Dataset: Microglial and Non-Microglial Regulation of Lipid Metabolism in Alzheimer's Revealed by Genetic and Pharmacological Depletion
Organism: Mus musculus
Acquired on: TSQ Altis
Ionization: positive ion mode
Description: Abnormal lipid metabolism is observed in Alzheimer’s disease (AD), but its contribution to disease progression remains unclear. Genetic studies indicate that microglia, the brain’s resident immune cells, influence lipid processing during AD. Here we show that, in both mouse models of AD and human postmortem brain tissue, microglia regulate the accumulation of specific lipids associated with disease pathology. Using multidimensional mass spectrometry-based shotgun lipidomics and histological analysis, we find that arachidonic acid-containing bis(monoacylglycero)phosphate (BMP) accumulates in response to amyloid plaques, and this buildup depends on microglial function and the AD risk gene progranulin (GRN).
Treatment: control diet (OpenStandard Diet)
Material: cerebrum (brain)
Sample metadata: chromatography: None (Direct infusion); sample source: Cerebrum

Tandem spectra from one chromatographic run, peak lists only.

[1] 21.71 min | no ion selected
m/z:692.5638 y:100
m/z:816.5766 y:83
m/z:817.6566 y:75
m/z:693.6467 y:43
m/z:834.8412 y:41
m/z:820.6960 y:31
m/z:806.6597 y:28
m/z:818.6881 y:23
m/z:832.9760 y:20
m/z:832.4621 y:14
m/z:804.9448 y:14
m/z:842.4170 y:11
m/z:778.6731 y:11
m/z:791.7028 y:10

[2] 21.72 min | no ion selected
m/z:816.7179 y:100
m/z:817.9150 y:89
m/z:693.6176 y:70
m/z:806.7479 y:58
m/z:834.3522 y:46
m/z:692.6274 y:43
m/z:692.0003 y:39
m/z:820.6733 y:38
m/z:808.8869 y:32
m/z:749.5845 y:26
m/z:767.3335 y:25
m/z:763.5833 y:24
m/z:832.7888 y:23
m/z:807.8059 y:23

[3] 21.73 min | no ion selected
m/z:692.5733 y:100
m/z:818.7947 y:49
m/z:834.8794 y:31
m/z:819.7481 y:31
m/z:817.7243 y:26
m/z:816.7523 y:26
m/z:791.8383 y:26
m/z:693.6000 y:23
m/z:804.7365 y:22
m/z:805.8060 y:22
m/z:832.7244 y:21
m/z:733.9172 y:20
m/z:788.8967 y:17
m/z:750.8019 y:16

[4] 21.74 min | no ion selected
m/z:692.5748 y:100
m/z:816.7201 y:44
m/z:817.8154 y:41
m/z:832.7644 y:38
m/z:806.3859 y:32
m/z:815.7642 y:25
m/z:818.8563 y:24
m/z:778.7516 y:19
m/z:694.8513 y:19
m/z:808.6167 y:19
m/z:833.7872 y:16
m/z:834.5610 y:16
m/z:849.0461 y:14
m/z:789.0701 y:14

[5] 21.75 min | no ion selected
m/z:692.5403 y:100
m/z:816.5953 y:73
m/z:818.7797 y:47
m/z:805.7518 y:37
m/z:723.7060 y:33
m/z:693.6147 y:32
m/z:807.5851 y:32
m/z:854.0004 y:28
m/z:790.8071 y:24
m/z:808.8253 y:23
m/z:806.9168 y:22
m/z:822.7341 y:21
m/z:858.8340 y:17
m/z:835.0000 y:16

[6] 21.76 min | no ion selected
m/z:692.5623 y:100
m/z:693.7413 y:69
m/z:806.9605 y:65
m/z:816.4363 y:48
m/z:750.8347 y:41
m/z:817.0322 y:40
m/z:817.7190 y:38
m/z:836.8339 y:36
m/z:610.4772 y:31
m/z:834.7573 y:26
m/z:807.7500 y:25
m/z:734.9175 y:23
m/z:788.8582 y:22
m/z:820.8054 y:22

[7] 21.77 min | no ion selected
m/z:816.6882 y:100
m/z:818.8009 y:59
m/z:692.8292 y:45
m/z:832.7982 y:36
m/z:835.8834 y:33
m/z:801.5836 y:32
m/z:819.9177 y:30
m/z:788.6967 y:29
m/z:820.5852 y:28
m/z:821.5042 y:26
m/z:834.5992 y:24
m/z:831.0833 y:24
m/z:751.5046 y:23
m/z:808.8561 y:22
